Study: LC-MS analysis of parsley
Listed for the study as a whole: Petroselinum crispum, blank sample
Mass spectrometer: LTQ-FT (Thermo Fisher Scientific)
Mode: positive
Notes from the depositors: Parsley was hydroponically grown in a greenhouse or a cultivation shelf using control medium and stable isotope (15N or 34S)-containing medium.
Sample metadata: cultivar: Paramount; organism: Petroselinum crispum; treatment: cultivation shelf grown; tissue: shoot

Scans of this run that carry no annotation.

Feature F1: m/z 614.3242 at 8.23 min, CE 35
peakList = [(393.316, 11), (533.134, 61), (541.214, 16), (551.006, 19), (554.970, 34), (568.524, 22), (572.624, 37), (581.893, 16), (583.878, 15), (595.478, 65), (596.482, 100), (599.231, 32), (599.951, 10), (612.656, 21)]

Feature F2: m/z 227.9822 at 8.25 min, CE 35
peakList = [(186.863, 100), (210.141, 2)]

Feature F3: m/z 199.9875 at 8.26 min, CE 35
peakList = [(158.933, 100), (182.071, 3)]

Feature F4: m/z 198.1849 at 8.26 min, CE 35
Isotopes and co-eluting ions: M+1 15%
peakList = [(69.003, 54), (81.002, 47), (83.058, 100), (92.929, 45), (94.946, 45), (97.038, 76), (106.962, 48), (111.046, 38), (114.020, 23), (121.056, 58), (128.042, 22), (157.040, 81), (163.069, 24), (180.094, 46)]

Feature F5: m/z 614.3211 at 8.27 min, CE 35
peakList = [(336.906, 21), (356.764, 30), (468.015, 14), (504.473, 12), (519.478, 26), (521.450, 9), (552.803, 17), (554.671, 11), (568.151, 40), (573.933, 14), (577.811, 28), (596.063, 100), (597.117, 88), (600.307, 74)]

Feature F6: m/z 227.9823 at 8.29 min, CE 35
peakList = [(186.843, 100), (210.181, 6)]

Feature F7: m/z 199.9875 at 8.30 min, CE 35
peakList = [(158.952, 100)]

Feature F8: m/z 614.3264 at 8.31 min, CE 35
peakList = [(194.081, 18), (233.244, 32), (241.119, 33), (337.015, 27), (487.711, 29), (549.995, 66), (567.678, 100), (572.829, 69), (590.742, 35), (591.734, 11), (596.642, 66), (597.296, 24), (598.856, 67), (606.273, 46)]

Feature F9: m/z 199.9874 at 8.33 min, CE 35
peakList = [(158.929, 100), (181.969, 3)]

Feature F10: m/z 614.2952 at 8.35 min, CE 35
peakList = [(253.171, 21), (324.970, 10), (414.879, 30), (513.661, 19), (551.583, 36), (566.078, 19), (567.932, 13), (570.750, 86), (573.021, 33), (579.223, 22), (584.584, 100), (585.537, 88), (595.790, 80), (596.883, 76)]

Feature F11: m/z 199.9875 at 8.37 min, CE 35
peakList = [(158.885, 100), (182.054, 3)]

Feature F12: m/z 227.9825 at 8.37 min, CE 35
peakList = [(186.920, 100)]

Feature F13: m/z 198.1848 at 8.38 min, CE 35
peakList = [(68.952, 55), (81.060, 52), (82.933, 100), (92.965, 49), (95.065, 47), (96.992, 88), (100.043, 27), (106.975, 73), (111.102, 37), (113.975, 29), (120.970, 57), (128.113, 29), (156.930, 83), (180.133, 46)]

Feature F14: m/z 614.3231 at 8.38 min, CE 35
peakList = [(374.824, 27), (391.422, 59), (470.165, 24), (512.283, 100), (537.033, 28), (548.328, 52), (567.987, 85), (570.595, 76), (572.837, 80), (585.582, 46), (590.351, 29), (591.909, 19), (595.515, 34), (597.325, 78)]

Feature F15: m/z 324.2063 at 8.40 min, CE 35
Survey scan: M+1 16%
peakList = [(212.164, 3), (268.177, 100)]

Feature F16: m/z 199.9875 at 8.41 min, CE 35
peakList = [(158.876, 100), (182.108, 2)]

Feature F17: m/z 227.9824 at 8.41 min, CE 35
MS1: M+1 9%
peakList = [(186.878, 100), (210.046, 3)]

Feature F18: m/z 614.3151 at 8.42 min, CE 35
peakList = [(352.960, 17), (488.893, 18), (534.855, 39), (535.780, 31), (565.760, 47), (567.181, 47), (568.815, 56), (572.906, 77), (577.414, 43), (586.805, 22), (589.344, 25), (593.856, 33), (596.095, 100), (596.869, 40)]

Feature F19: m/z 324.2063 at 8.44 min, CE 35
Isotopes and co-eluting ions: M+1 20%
peakList = [(212.121, 3), (268.135, 100)]

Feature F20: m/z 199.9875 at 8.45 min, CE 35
peakList = [(158.872, 100), (182.084, 3)]

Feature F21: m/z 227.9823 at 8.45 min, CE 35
peakList = [(186.887, 100), (210.032, 2)]

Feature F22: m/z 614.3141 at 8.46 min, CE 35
peakList = [(338.166, 32), (344.039, 75), (403.760, 14), (455.896, 40), (510.918, 40), (551.555, 14), (554.842, 24), (566.666, 76), (568.402, 25), (569.769, 52), (572.898, 23), (589.911, 25), (596.004, 100), (597.132, 57)]

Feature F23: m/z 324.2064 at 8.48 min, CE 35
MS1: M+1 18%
peakList = [(212.157, 3), (268.169, 100)]

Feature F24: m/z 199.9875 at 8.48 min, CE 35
peakList = [(158.860, 100), (181.987, 2)]

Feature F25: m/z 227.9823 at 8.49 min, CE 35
peakList = [(186.848, 100), (210.185, 2)]

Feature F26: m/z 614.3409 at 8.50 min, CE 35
peakList = [(216.228, 25), (371.145, 18), (420.911, 46), (492.288, 30), (501.908, 25), (516.151, 46), (525.484, 54), (527.610, 37), (552.981, 78), (555.552, 32), (568.249, 67), (570.921, 77), (572.794, 49), (596.960, 100)]

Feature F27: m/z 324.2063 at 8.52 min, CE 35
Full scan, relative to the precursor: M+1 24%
peakList = [(212.081, 4), (268.169, 100)]

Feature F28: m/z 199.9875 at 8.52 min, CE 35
peakList = [(158.893, 100), (181.957, 2)]

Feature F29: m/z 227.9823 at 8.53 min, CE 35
peakList = [(186.909, 100), (210.132, 5)]

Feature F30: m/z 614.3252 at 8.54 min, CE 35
peakList = [(287.066, 29), (389.122, 34), (504.493, 44), (541.882, 33), (550.799, 25), (555.012, 26), (556.143, 22), (558.036, 49), (560.906, 28), (573.000, 64), (587.833, 27), (595.233, 34), (595.895, 74), (597.091, 100)]
